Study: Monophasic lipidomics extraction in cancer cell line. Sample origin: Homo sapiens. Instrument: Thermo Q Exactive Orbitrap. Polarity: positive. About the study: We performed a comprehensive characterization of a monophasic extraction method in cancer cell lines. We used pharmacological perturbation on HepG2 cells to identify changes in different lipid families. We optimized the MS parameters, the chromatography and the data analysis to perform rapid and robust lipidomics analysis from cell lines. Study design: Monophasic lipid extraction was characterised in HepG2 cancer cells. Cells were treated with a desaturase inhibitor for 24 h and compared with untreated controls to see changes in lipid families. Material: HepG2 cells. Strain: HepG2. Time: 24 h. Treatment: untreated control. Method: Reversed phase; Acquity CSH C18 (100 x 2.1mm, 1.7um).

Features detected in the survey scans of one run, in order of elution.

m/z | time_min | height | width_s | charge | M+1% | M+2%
857.6704 | 9.42 | 4.7e5 | 6 | 1 | 58 | -
629.5517 | 9.42 | 4.3e5 | 7 | 1 | 39 | -
823.6713 | 9.42 | 4.2e5 | 5 | 1 | 63 | -
808.5266 | 9.42 | 3.7e5 | 8 | 1 | 47 | -
934.4921 | 9.42 | 3.6e5 | 7 | 1 | 42 | -
1130.4485 | 9.42 | 3.4e5 | 9 | 1 | 52 | -
1102.4461 | 9.42 | 2.5e5 | 8 | 1 | 60 | -
948.6552 | 9.42 | 2.3e5 | 5 | 1 | 72 | -
1124.4288 | 9.42 | 2.3e5 | 9 | - | - | -
1004.4689 | 9.42 | 2.2e5 | 6 | - | - | -
1026.6764 | 9.44 | 5.2e6 | 5 | 1 | 61 | 23
747.6389 | 9.44 | 4.8e6 | 5 | 1 | 52 | 13
946.7191 | 9.44 | 3.0e6 | 5 | 1 | 56 | 21
862.6313 | 9.44 | 2.0e6 | 5 | 1 | 57 | -
968.7010 | 9.44 | 1.2e6 | 5 | 1 | 56 | 23
1070.6401 | 9.44 | 9.8e5 | 5 | 1 | 60 | 24
1072.3075 | 9.44 | 8.9e5 | 4 | 1 | 92 | 103
1048.6584 | 9.44 | 7.6e5 | 5 | 1 | 56 | 27
878.6622 | 9.44 | 3.2e5 | 5 | 1 | 43 | -
928.7110 | 9.44 | 3.1e5 | 5 | - | - | -
1008.7011 | 9.44 | 2.9e5 | 8 | 1 | 82 | -
1152.7444 | 9.44 | 2.3e5 | 6 | - | - | -
754.5366 | 9.45 | 1.8e6 | 6 | 1 | 43 | -
758.6066 | 9.45 | 1.6e6 | 6 | 1 | 35 | -
986.7137 | 9.45 | 9.6e5 | 5 | 1 | 49 | -
742.6201 | 9.45 | 8.8e5 | 5 | 1 | 56 | -
856.6516 | 9.45 | 5.3e5 | 5 | - | - | -
899.7226 | 9.45 | 4.8e5 | 5 | 1 | 50 | -
925.6742 | 9.45 | 4.3e5 | 4 | 1 | 80 | -
812.0103 | 9.45 | 3.7e5 | 5 | 1 | 62 | -
800.6577 | 9.45 | 2.6e5 | 3 | - | - | -
782.6496 | 9.45 | 2.3e5 | 5 | - | - | -
943.7461 | 9.45 | 2.3e5 | 4 | - | - | -
869.6101 | 9.45 | 2.3e5 | 14 | - | - | -
834.5978 | 9.46 | 4.9e6 | 5 | 1 | 49 | 14
752.5603 | 9.46 | 3.5e6 | 5 | 1 | 46 | 10
932.5751 | 9.46 | 2.2e6 | 5 | 1 | 52 | 16
634.5414 | 9.46 | 1.5e6 | 7 | 1 | 45 | -
702.5435 | 9.46 | 1.4e6 | 6 | 1 | 44 | 13
798.6372 | 9.46 | 9.6e5 | 7 | 1 | 52 | -
860.6128 | 9.46 | 9.4e5 | 6 | 1 | 50 | -
780.5511 | 9.46 | 8.9e5 | 7 | 1 | 37 | -
954.5579 | 9.46 | 8.4e5 | 5 | 1 | 42 | -
874.4939 | 9.46 | 4.7e5 | 6 | 1 | 43 | -
578.5514 | 9.46 | 4.6e5 | 5 | 1 | 38 | -
850.5709 | 9.46 | 4.4e5 | 5 | 1 | 40 | 30
774.5442 | 9.46 | 4.0e5 | 4 | 1 | 53 | -
870.6707 | 9.46 | 3.6e5 | 5 | - | - | -
813.2095 | 9.46 | 3.5e5 | 5 | 3 | 236 | -
1082.7033 | 9.46 | 2.9e5 | 4 | 1 | 70 | -
1144.4970 | 9.46 | 2.9e5 | 4 | 1 | 51 | -
1052.5340 | 9.46 | 2.9e5 | 5 | 1 | 64 | -
570.4581 | 9.46 | 2.6e5 | 168 | - | - | -
1002.7472 | 9.46 | 2.6e5 | 4 | - | - | -
1172.4924 | 9.46 | 2.2e5 | 5 | 1 | 55 | -
1046.5136 | 9.46 | 2.1e5 | 4 | - | - | -
591.5345 | 9.46 | 2.0e5 | 6 | - | - | -
910.6368 | 9.48 | 5.2e5 | 6 | 1 | 60 | 21
958.5922 | 9.48 | 3.8e5 | 5 | 1 | 62 | -
915.5954 | 9.48 | 2.5e5 | 7 | 1 | 60 | -
900.5114 | 9.48 | 2.4e5 | 6 | - | - | -
554.5513 | 9.49 | 9.2e5 | 4 | 1 | 42 | -
639.4973 | 9.49 | 3.4e5 | 8 | 1 | 50 | -
641.6556 | 9.49 | 2.1e5 | 3 | - | - | -
783.5742 | 9.50 | 1.3e6 | 5 | - | - | -
778.5751 | 9.50 | 6.4e5 | 4 | 1 | 45 | -
734.6062 | 9.50 | 4.9e5 | 6 | 1 | 48 | -
804.5465 | 9.50 | 3.6e5 | 3 | - | - | -
622.5417 | 9.50 | 2.8e5 | 7 | - | - | -
633.5818 | 9.50 | 2.6e5 | 4 | - | - | -
329.0052 | 9.50 | 2.5e5 | 26 | - | - | -
864.6469 | 9.51 | 5.1e6 | 7 | 1 | 57 | 15
728.5590 | 9.51 | 6.4e5 | 6 | 1 | 40 | -
990.7455 | 9.51 | 5.5e5 | 4 | 1 | 51 | -
818.5623 | 9.51 | 5.4e5 | 11 | 1 | 74 | -
1070.7033 | 9.51 | 5.2e5 | 5 | 1 | 65 | 25
820.6211 | 9.51 | 3.6e5 | 5 | 1 | 58 | -
927.5939 | 9.51 | 3.3e5 | 4 | - | - | -
660.5582 | 9.51 | 3.0e5 | 6 | - | - | -
327.0081 | 9.51 | 2.9e5 | 27 | - | - | -
1012.7280 | 9.51 | 2.2e5 | 3 | - | - | -
732.5903 | 9.52 | 5.2e5 | 4 | - | - | -
526.4317 | 9.52 | 2.4e5 | 28 | - | - | -
796.5842 | 9.53 | 4.0e6 | 13 | 1 | 57 | -
807.6336 | 9.53 | 3.0e6 | 5 | 1 | 49 | 12
905.6134 | 9.53 | 7.5e5 | 6 | 1 | 61 | -
966.6831 | 9.53 | 7.0e5 | 5 | 1 | 65 | -
806.6356 | 9.53 | 5.5e5 | 4 | - | - | -
849.7038 | 9.53 | 5.5e5 | 4 | 1 | 52 | -
875.6613 | 9.53 | 5.4e5 | 4 | 1 | 54 | -
1094.4794 | 9.53 | 3.4e5 | 4 | - | - | -
1044.6845 | 9.53 | 3.4e5 | 3 | - | - | -
785.0790 | 9.53 | 2.5e5 | 5 | - | - | -
512.4158 | 9.53 | 2.1e5 | 28 | - | - | -
882.5600 | 9.54 | 3.9e6 | 5 | 1 | 47 | 10
944.7037 | 9.54 | 2.8e6 | 4 | 1 | 57 | -
763.6775 | 9.54 | 1.2e6 | 5 | - | - | -
904.5398 | 9.54 | 1.0e6 | 6 | 1 | 57 | -
763.6983 | 9.54 | 4.6e5 | 4 | - | - | -
820.6524 | 9.54 | 4.4e5 | 5 | 1 | 54 | -
1002.5165 | 9.54 | 3.7e5 | 3 | - | - | -
438.3795 | 9.54 | 3.1e5 | 32 | - | - | -
863.7236 | 9.54 | 3.1e5 | 3 | - | - | -
558.5097 | 9.55 | 5.7e6 | 6 | 1 | 48 | 11
781.6200 | 9.55 | 5.2e6 | 6 | 1 | 44 | 13
523.4723 | 9.55 | 2.6e6 | 6 | 1 | 38 | 11
940.6692 | 9.55 | 2.2e6 | 6 | 1 | 54 | 18
890.6613 | 9.55 | 1.6e6 | 13 | 1 | 56 | 23
563.4649 | 9.55 | 1.4e6 | 5 | 1 | 35 | 11
285.2424 | 9.55 | 8.9e5 | 8 | - | - | -
800.5585 | 9.55 | 8.2e5 | 5 | 1 | 65 | -
900.6742 | 9.55 | 7.8e5 | 4 | - | - | -
762.0447 | 9.55 | 5.3e5 | 5 | - | - | -
830.5922 | 9.55 | 3.9e5 | 22 | - | - | -
799.6711 | 9.55 | 3.8e5 | 5 | - | - | -
1103.9372 | 9.55 | 3.7e5 | 4 | 1 | 65 | -
901.5752 | 9.55 | 3.2e5 | 4 | 1 | 92 | -
576.5719 | 9.55 | 3.1e5 | 5 | - | - | -
999.5570 | 9.55 | 2.8e5 | 4 | - | - | -
579.4390 | 9.55 | 2.1e5 | 4 | - | - | -
684.2033 | 9.56 | 2.1e6 | 6 | 1 | 54 | 34
879.5945 | 9.56 | 1.9e6 | 6 | 1 | 51 | -
817.6772 | 9.56 | 5.7e5 | 8 | - | - | -
818.6848 | 9.56 | 4.9e5 | 6 | - | - | -
787.1045 | 9.56 | 4.0e5 | 5 | - | - | -
763.1389 | 9.56 | 3.6e5 | 5 | 1 | 59 | -
759.0842 | 9.56 | 3.1e5 | 5 | - | - | -
760.1748 | 9.56 | 2.6e5 | 5 | - | - | -
796.6197 | 9.58 | 1.5e6 | 5 | 1 | 33 | -
852.6445 | 9.58 | 9.3e5 | 8 | 1 | 50 | -
832.6551 | 9.60 | 1.2e6 | 9 | - | - | -
901.6738 | 9.60 | 1.1e6 | 10 | 1 | 57 | -
1148.4972 | 9.60 | 5.8e5 | 5 | 1 | 48 | -
789.2232 | 9.60 | 4.1e5 | 5 | - | - | -
934.5922 | 9.61 | 2.2e6 | 7 | - | - | -
788.0342 | 9.61 | 1.5e6 | 10 | - | - | -
875.7190 | 9.61 | 1.4e6 | 10 | 1 | 58 | 21
666.6395 | 9.61 | 1.2e6 | 8 | 1 | 48 | -
1028.5310 | 9.61 | 8.9e5 | 6 | 1 | 52 | -
814.6955 | 9.61 | 7.0e5 | 5 | - | - | -
811.0987 | 9.61 | 4.6e5 | 5 | - | - | -
1082.7019 | 9.61 | 4.5e5 | 3 | - | - | -
918.6249 | 9.61 | 4.4e5 | 5 | - | - | -
903.7523 | 9.61 | 3.7e5 | 7 | - | - | -
930.5559 | 9.62 | 2.1e6 | 8 | 1 | 53 | -
892.6033 | 9.62 | 1.2e6 | 8 | - | - | -
799.6075 | 9.62 | 1.1e6 | 5 | 2 | 85 | -
846.6683 | 9.62 | 1.1e6 | 10 | 1 | 50 | -
889.7399 | 9.62 | 7.7e5 | 7 | 1 | 62 | -
924.5436 | 9.62 | 3.7e5 | 6 | - | - | -
918.6212 | 9.62 | 3.7e5 | 11 | - | - | -
1126.5089 | 9.62 | 3.5e5 | 6 | - | - | -
927.6933 | 9.62 | 3.3e5 | 10 | - | - | -
462.7735 | 9.62 | 2.8e5 | 6 | - | - | -
639.4976 | 9.62 | 2.7e5 | 7 | - | - | -
788.9277 | 9.62 | 2.6e5 | 5 | - | - | -
634.5412 | 9.63 | 2.3e6 | 6 | 1 | 49 | 15
826.5698 | 9.63 | 2.1e6 | 8 | 1 | 51 | 23
1056.6860 | 9.63 | 1.7e6 | 4 | 1 | 70 | 27
1155.9688 | 9.63 | 7.7e5 | 5 | 1 | 74 | 44
1120.4941 | 9.63 | 6.3e5 | 6 | 1 | 53 | -
956.5735 | 9.63 | 6.1e5 | 7 | 1 | 54 | -
822.6348 | 9.63 | 5.6e5 | 8 | - | - | -
789.7385 | 9.63 | 5.3e5 | 10 | - | - | -
813.1176 | 9.63 | 4.9e5 | 4 | - | - | -
789.4795 | 9.63 | 4.7e5 | 9 | - | - | -
836.6131 | 9.64 | 5.8e6 | 7 | 1 | 53 | -
833.6490 | 9.64 | 2.2e6 | 6 | 1 | 45 | 18
935.5962 | 9.64 | 1.2e6 | 6 | 1 | 20 | -
916.6760 | 9.64 | 1.1e6 | 8 | 1 | 56 | -
567.4976 | 9.64 | 8.3e5 | 5 | 1 | 40 | -
605.4556 | 9.64 | 6.5e5 | 12 | 1 | 45 | -
868.6084 | 9.64 | 6.0e5 | 10 | 1 | 55 | -
931.6243 | 9.64 | 4.9e5 | 6 | - | - | -
1022.5174 | 9.64 | 4.0e5 | 7 | - | - | -
709.4417 | 9.64 | 2.8e5 | 4 | - | - | -
589.4802 | 9.66 | 4.6e6 | 6 | 1 | 41 | 8
313.2735 | 9.66 | 1.9e6 | 5 | 1 | 21 | -
976.7276 | 9.66 | 1.3e6 | 4 | 1 | 56 | -
893.6099 | 9.66 | 6.5e5 | 9 | - | - | -
852.5888 | 9.66 | 6.4e5 | 8 | 1 | 50 | -
919.7470 | 9.66 | 6.0e5 | 8 | 1 | 74 | -
919.6273 | 9.66 | 4.4e5 | 10 | - | - | -
814.0257 | 9.66 | 3.7e5 | 8 | - | - | -
780.6336 | 9.66 | 3.1e5 | 5 | - | - | -
728.5608 | 9.66 | 2.7e5 | 5 | - | - | -
746.6045 | 9.66 | 2.6e5 | 6 | - | - | -
819.6448 | 9.66 | 2.6e5 | 8 | - | - | -
992.6992 | 9.66 | 2.5e5 | 6 | - | - | -
846.5996 | 9.67 | 3.5e6 | 5 | 1 | 58 | 20
865.6506 | 9.67 | 2.7e6 | 7 | 1 | 32 | -
820.5825 | 9.67 | 2.3e6 | 6 | 1 | 55 | -
772.6294 | 9.67 | 2.0e6 | 5 | 1 | 55 | -
814.5289 | 9.67 | 9.7e5 | 10 | - | - | -
970.7195 | 9.67 | 7.7e5 | 6 | 1 | 45 | -
554.5507 | 9.67 | 7.3e5 | 5 | 1 | 37 | -
659.5953 | 9.67 | 5.7e5 | 5 | - | - | -
794.6121 | 9.67 | 5.0e5 | 5 | 1 | 57 | -
734.6068 | 9.67 | 4.7e5 | 5 | - | - | -
962.7155 | 9.67 | 4.4e5 | 5 | - | - | -
905.7345 | 9.67 | 4.4e5 | 7 | - | - | -
694.5380 | 9.67 | 3.9e5 | 23 | - | - | -
966.6868 | 9.67 | 3.8e5 | 5 | - | - | -
941.6044 | 9.67 | 2.6e5 | 7 | - | - | -
643.5313 | 9.67 | 2.6e5 | 4 | - | - | -
660.5566 | 9.68 | 5.4e6 | 6 | 1 | 43 | 12
936.6531 | 9.68 | 1.6e6 | 5 | 1 | 61 | 17
944.7028 | 9.68 | 1.6e6 | 6 | 1 | 61 | -
807.6320 | 9.68 | 1.2e6 | 6 | - | - | -
696.6503 | 9.68 | 1.1e6 | 7 | 1 | 68 | -
754.6170 | 9.68 | 7.3e5 | 5 | 1 | 44 | -
936.6982 | 9.68 | 6.1e5 | 5 | - | - | -
524.5400 | 9.68 | 5.9e5 | 4 | 1 | 39 | -
665.5126 | 9.68 | 5.7e5 | 7 | - | - | -
355.2882 | 9.68 | 3.0e5 | 6 | - | - | -
815.2305 | 9.68 | 2.1e5 | 6 | - | - | -
826.6306 | 9.70 | 4.9e6 | 7 | 1 | 52 | 14
629.5510 | 9.70 | 3.6e6 | 4 | 1 | 39 | 11
857.6731 | 9.70 | 2.7e6 | 5 | 1 | 71 | 22
311.2580 | 9.70 | 2.1e6 | 8 | 1 | 21 | -
871.6905 | 9.70 | 1.2e6 | 5 | 1 | 61 | -
740.5577 | 9.70 | 3.8e5 | 5 | - | - | -
906.4919 | 9.70 | 3.5e5 | 6 | - | - | -
920.6316 | 9.70 | 3.5e5 | 5 | - | - | -
885.7046 | 9.70 | 3.3e5 | 3 | - | - | -
736.5779 | 9.70 | 2.2e5 | 6 | - | - | -
339.2893 | 9.72 | 1.9e6 | 6 | 1 | 23 | -
686.5717 | 9.72 | 1.5e6 | 5 | 1 | 41 | 12
631.4703 | 9.72 | 1.4e6 | 6 | 1 | 47 | -
808.5233 | 9.72 | 1.3e6 | 5 | 1 | 51 | 23
798.6405 | 9.72 | 1.3e6 | 8 | 1 | 50 | -
593.5140 | 9.72 | 1.1e6 | 5 | 1 | 58 | -
818.5628 | 9.72 | 8.6e5 | 6 | 1 | 43 | -
1004.4686 | 9.72 | 4.9e5 | 6 | 1 | 61 | -
706.5391 | 9.72 | 4.9e5 | 20 | - | - | -
703.5767 | 9.72 | 3.0e5 | 9 | - | - | -
892.6701 | 9.72 | 2.4e5 | 8 | - | - | -
691.5260 | 9.72 | 2.3e5 | 4 | - | - | -
883.6306 | 9.72 | 2.1e5 | 4 | - | - | -
912.5091 | 9.74 | 2.2e6 | 8 | 1 | 53 | -
1102.4477 | 9.74 | 4.7e5 | 5 | 1 | 45 | -
814.6959 | 9.74 | 4.5e5 | 3 | - | - | -
632.5992 | 9.74 | 4.0e5 | 4 | - | - | -
1026.4549 | 9.74 | 2.1e5 | 3 | - | - | -
928.4794 | 9.74 | 2.1e5 | 3 | - | - | -
974.7139 | 9.75 | 1.7e6 | 6 | 1 | 51 | -
1181.9881 | 9.75 | 8.1e5 | 8 | 1 | 103 | 39
1010.4885 | 9.75 | 4.5e5 | 4 | 1 | 43 | -
934.4907 | 9.75 | 4.0e5 | 8 | 1 | 51 | -
1124.4292 | 9.75 | 3.1e5 | 5 | - | - | -
822.6004 | 9.76 | 2.6e6 | 6 | 1 | 50 | -
934.5916 | 9.76 | 1.3e6 | 6 | - | - | -
764.5759 | 9.76 | 8.5e5 | 109 | - | - | -
996.6955 | 9.76 | 8.5e5 | 5 | 1 | 61 | 17
824.6578 | 9.76 | 7.0e5 | 8 | 1 | 47 | -
1130.4463 | 9.76 | 5.8e5 | 4 | 1 | 42 | -
778.5781 | 9.76 | 4.8e5 | 6 | 1 | 50 | -
844.5809 | 9.76 | 3.0e5 | 4 | - | - | -
482.4059 | 9.76 | 3.0e5 | 130 | - | - | -
626.5725 | 9.76 | 3.0e5 | 5 | - | - | -
872.6173 | 9.76 | 2.7e5 | 5 | 1 | 72 | -
274.2741 | 9.76 | 2.4e5 | 25 | - | - | -
606.5829 | 9.76 | 2.3e5 | 6 | - | - | -
700.5731 | 9.76 | 2.1e5 | 11 | 1 | 55 | -
780.5511 | 9.77 | 5.1e5 | 6 | 1 | 56 | -
956.5729 | 9.77 | 4.5e5 | 5 | 1 | 50 | -
551.5575 | 9.77 | 2.5e5 | 5 | - | - | -
890.6626 | 9.78 | 9.5e5 | 11 | - | - | -
624.6049 | 9.78 | 9.1e5 | 7 | 1 | 37 | -
948.6982 | 9.78 | 6.2e5 | 5 | 1 | 60 | 27
862.6303 | 9.78 | 4.8e5 | 11 | 1 | 49 | -
1155.0237 | 9.78 | 4.6e5 | 5 | 1 | 64 | 31
970.6779 | 9.78 | 4.1e5 | 5 | 1 | 60 | -
654.6046 | 9.78 | 3.6e5 | 6 | 1 | 39 | -
637.6608 | 9.78 | 2.8e5 | 4 | - | - | -
709.4400 | 9.78 | 2.2e5 | 5 | - | - | -
600.8030 | 9.78 | 2.1e5 | 5 | - | - | -
588.5333 | 9.79 | 4.0e6 | 5 | 1 | 37 | 8
667.6718 | 9.79 | 3.5e6 | 5 | 1 | 51 | 12
610.5878 | 9.79 | 2.4e6 | 6 | 1 | 40 | 10
742.5371 | 9.79 | 2.0e6 | 5 | 1 | 49 | -
846.6381 | 9.79 | 1.8e6 | 6 | 1 | 57 | -
1132.0955 | 9.79 | 1.3e6 | 5 | 1 | 90 | 37
639.6405 | 9.79 | 7.5e5 | 5 | 1 | 45 | -
382.8660 | 9.79 | 7.2e5 | 5 | - | - | -
862.4947 | 9.79 | 6.2e5 | 5 | 1 | 52 | -
1154.0778 | 9.79 | 4.9e5 | 4 | 1 | 79 | -
530.5304 | 9.79 | 3.8e5 | 5 | 1 | 41 | -
625.6263 | 9.79 | 3.2e5 | 6 | 1 | 46 | -
604.5077 | 9.79 | 3.2e5 | 5 | - | - | -
683.6673 | 9.79 | 3.1e5 | 5 | 1 | 45 | -
896.5759 | 9.79 | 2.5e5 | 6 | 1 | 51 | -
579.5357 | 9.79 | 2.4e5 | 5 | - | - | -
679.6099 | 9.81 | 7.0e5 | 7 | - | - | -
962.6693 | 9.81 | 2.9e5 | 5 | 1 | 50 | -
735.4566 | 9.81 | 2.6e5 | 9 | 1 | 47 | -
1040.6925 | 9.83 | 1.2e6 | 4 | 1 | 55 | 24
960.7348 | 9.83 | 8.2e5 | 4 | 1 | 58 | -
1181.0407 | 9.83 | 7.2e5 | 7 | 1 | 75 | 33
680.6174 | 9.83 | 6.6e5 | 9 | 1 | 46 | -
600.5214 | 9.83 | 3.2e5 | 11 | - | - | -
1084.6570 | 9.83 | 3.1e5 | 4 | 1 | 53 | -
982.7165 | 9.83 | 3.0e5 | 5 | - | - | -
1006.7406 | 9.84 | 1.0e6 | 5 | 1 | 57 | 21
818.5918 | 9.84 | 7.0e5 | 22 | 1 | 49 | 21
822.6372 | 9.84 | 6.3e5 | 7 | 1 | 56 | -
1028.7228 | 9.84 | 6.3e5 | 5 | 1 | 57 | 21
652.5893 | 9.84 | 5.8e5 | 11 | 1 | 47 | -
624.5581 | 9.84 | 3.7e5 | 6 | - | - | -
639.5753 | 9.84 | 3.7e5 | 14 | - | - | -
773.6531 | 9.85 | 5.2e6 | 6 | 1 | 47 | 12
796.6218 | 9.85 | 3.0e6 | 6 | 1 | 57 | -
946.7192 | 9.85 | 6.9e5 | 5 | 1 | 52 | -
1106.4469 | 9.85 | 4.6e5 | 9 | 1 | 55 | -
986.4876 | 9.85 | 4.3e5 | 8 | 1 | 45 | -
337.2740 | 9.85 | 4.1e5 | 7 | - | - | -
572.5251 | 9.85 | 3.9e5 | 5 | 1 | 37 | -
754.5747 | 9.85 | 2.9e5 | 8 | 1 | 48 | -
968.7006 | 9.85 | 2.9e5 | 5 | 1 | 72 | -
907.6274 | 9.85 | 2.4e5 | 5 | - | - | -
666.6042 | 9.85 | 2.3e5 | 12 | 1 | 46 | -
706.5739 | 9.85 | 2.1e5 | 6 | - | - | -
888.5104 | 9.87 | 2.5e6 | 9 | 1 | 46 | 15
794.5660 | 9.87 | 2.3e6 | 8 | 1 | 49 | -
920.7039 | 9.87 | 1.7e6 | 5 | 1 | 58 | 18
942.6857 | 9.87 | 8.7e5 | 5 | 1 | 52 | -
809.6499 | 9.87 | 6.6e5 | 6 | 1 | 48 | -
790.5336 | 9.87 | 5.8e5 | 9 | 1 | 49 | -
868.6062 | 9.87 | 5.0e5 | 10 | 1 | 63 | 23
837.6863 | 9.87 | 5.0e5 | 7 | 1 | 65 | -
622.5408 | 9.87 | 4.7e5 | 5 | 1 | 48 | -
1078.4472 | 9.87 | 4.5e5 | 8 | 1 | 50 | -
1100.4309 | 9.87 | 3.7e5 | 9 | 1 | 44 | -
605.5248 | 9.87 | 3.3e5 | 6 | - | - | -
904.4842 | 9.87 | 2.2e5 | 8 | - | - | -
778.6209 | 9.88 | 3.8e6 | 10 | 1 | 45 | 12
782.6512 | 9.88 | 3.1e6 | 5 | 1 | 44 | 10
826.6318 | 9.88 | 2.2e6 | 4 | 1 | 52 | -
852.6479 | 9.88 | 1.5e6 | 5 | 1 | 55 | 15
601.5200 | 9.88 | 1.4e6 | 6 | 1 | 46 | 10
605.5511 | 9.88 | 1.4e6 | 6 | 1 | 47 | -
833.6754 | 9.88 | 9.8e5 | 5 | 1 | 56 | 17
784.5282 | 9.88 | 8.0e5 | 7 | 1 | 44 | 20
910.4915 | 9.88 | 5.1e5 | 9 | 1 | 43 | -
847.6893 | 9.88 | 4.6e5 | 7 | 1 | 44 | -
980.4696 | 9.88 | 4.3e5 | 8 | 1 | 53 | -
691.5285 | 9.88 | 3.2e5 | 5 | - | - | -
624.2359 | 9.88 | 2.8e5 | 6 | 1 | 61 | -
650.5728 | 9.88 | 2.6e5 | 6 | - | - | -
606.5265 | 9.88 | 2.6e5 | 4 | - | - | -
859.6893 | 9.88 | 2.4e5 | 5 | 1 | 71 | -
881.6126 | 9.88 | 2.1e5 | 6 | - | - | -
641.5122 | 9.90 | 2.7e6 | 7 | 1 | 41 | 11
738.6250 | 9.90 | 1.8e6 | 5 | 1 | 46 | 10
686.5732 | 9.90 | 1.6e6 | 5 | 1 | 46 | 14
598.5417 | 9.90 | 9.3e5 | 7 | 1 | 39 | -
663.5686 | 9.90 | 8.8e5 | 6 | - | - | -
648.5574 | 9.90 | 5.4e5 | 6 | 1 | 52 | -
657.4866 | 9.90 | 5.3e5 | 7 | 1 | 42 | -
619.5298 | 9.90 | 4.8e5 | 5 | 1 | 39 | -
662.5722 | 9.90 | 4.8e5 | 7 | - | - | -
843.7407 | 9.90 | 4.6e5 | 6 | 1 | 57 | -
576.5709 | 9.90 | 2.9e5 | 7 | 1 | 55 | -
574.5566 | 9.92 | 3.4e6 | 5 | 1 | 42 | -
618.5828 | 9.92 | 1.2e6 | 6 | 1 | 50 | 11
844.5817 | 9.92 | 8.9e5 | 5 | 1 | 50 | -
614.5498 | 9.92 | 5.6e5 | 6 | 1 | 52 | -
664.5897 | 9.92 | 4.5e5 | 7 | 1 | 44 | -
650.6200 | 9.92 | 3.9e5 | 4 | - | - | -
600.5737 | 9.92 | 3.4e5 | 6 | 1 | 46 | -
678.6063 | 9.92 | 3.3e5 | 7 | - | - | -
705.6266 | 9.92 | 3.2e5 | 4 | - | - | -
828.6916 | 9.92 | 2.8e5 | 5 | - | - | -
766.5793 | 9.92 | 2.5e5 | 7 | - | - | -
874.6704 | 9.92 | 2.3e5 | 5 | 1 | 50 | -
796.5862 | 9.93 | 5.4e6 | 5 | 1 | 48 | -
679.6720 | 9.93 | 2.7e6 | 5 | 1 | 48 | 13
693.6875 | 9.93 | 7.4e5 | 5 | 1 | 51 | -
818.5650 | 9.93 | 5.4e5 | 4 | 1 | 58 | -
706.6346 | 9.93 | 3.9e5 | 12 | 1 | 47 | -
705.6878 | 9.93 | 3.9e5 | 6 | 1 | 50 | -
964.5417 | 9.93 | 2.2e5 | 5 | 1 | 61 | -
848.6529 | 9.94 | 2.9e6 | 6 | 1 | 54 | 17
712.5881 | 9.95 | 7.2e5 | 6 | 1 | 54 | -
958.7202 | 9.96 | 1.4e6 | 5 | 1 | 59 | 27
980.7012 | 9.96 | 9.0e5 | 4 | 1 | 58 | 20
941.6111 | 9.96 | 5.6e5 | 4 | 1 | 46 | -
806.5656 | 9.96 | 3.6e5 | 7 | 1 | 52 | -
831.6949 | 9.97 | 3.3e6 | 6 | 1 | 53 | 14
866.6637 | 9.97 | 3.1e6 | 10 | 1 | 55 | 16
821.6504 | 9.97 | 2.7e6 | 5 | 1 | 48 | 14
919.6281 | 9.97 | 1.1e6 | 5 | 1 | 52 | 20
746.6064 | 9.97 | 9.4e5 | 5 | 1 | 55 | -
1150.7842 | 9.97 | 9.0e5 | 5 | 1 | 78 | 30
1172.7655 | 9.97 | 6.7e5 | 4 | 1 | 62 | 28
808.6656 | 9.97 | 6.5e5 | 6 | 1 | 55 | 19
818.6422 | 9.97 | 5.6e5 | 5 | 1 | 55 | -
1039.5882 | 9.97 | 3.4e5 | 4 | 1 | 53 | -
1159.5465 | 9.97 | 2.9e5 | 4 | 1 | 46 | -
1137.5664 | 9.97 | 2.8e5 | 6 | 1 | 56 | -
